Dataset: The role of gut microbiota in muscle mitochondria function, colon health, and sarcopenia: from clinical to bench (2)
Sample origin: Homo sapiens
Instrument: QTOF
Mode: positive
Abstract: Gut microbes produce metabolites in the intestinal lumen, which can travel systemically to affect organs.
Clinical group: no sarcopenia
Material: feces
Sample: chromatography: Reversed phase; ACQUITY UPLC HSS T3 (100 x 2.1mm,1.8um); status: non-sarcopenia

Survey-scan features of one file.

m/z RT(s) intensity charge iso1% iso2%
158.997 484 3.8e2 - - -
350.317 484 3.7e2 - - -
433.331 485 4.4e2 - - -
119.085 486 9.9e2 - - -
453.167 486 5.9e2 - - -
429.260 487 4.5e2 - - -
459.346 487 2.7e2 - - -
591.317 487 2.3e2 - - -
281.247 488 1.4e3 - - -
409.342 488 8.9e2 - - -
422.326 489 4.8e2 - - -
299.257 489 4.6e2 - - -
311.221 489 4.5e2 - - -
457.342 490 7.3e2 - - -
338.269 490 6.6e2 - - -
360.250 490 5.5e2 - - -
98.962 491 2.3e2 - - -
157.974 491 5.4e2 - - -
81.070 491 3.0e2 - - -
229.141 491 2.9e2 - - -
438.197 492 3.5e2 - - -
104.993 493 8.4e2 - - -
314.269 493 7.4e2 - - -
317.269 493 6.6e2 - - -
286.311 493 5.8e2 - - -
319.224 494 1.1e3 - - -
107.967 494 4.9e2 - - -
158.997 494 4.3e2 - - -
279.232 494 8.9e2 - - -
418.389 495 7.9e2 - - -
95.086 495 2.7e2 - - -
473.240 496 6.9e2 - - -
516.233 496 4.4e2 - - -
929.479 497 7.8e2 1 74 -
490.245 497 3.4e2 - - -
375.289 498 9.5e2 1 26 -
339.268 498 9.4e2 - - -
889.486 498 4.5e2 1 69 -
478.292 498 1.2e3 - - -
458.264 499 1.2e3 - - -
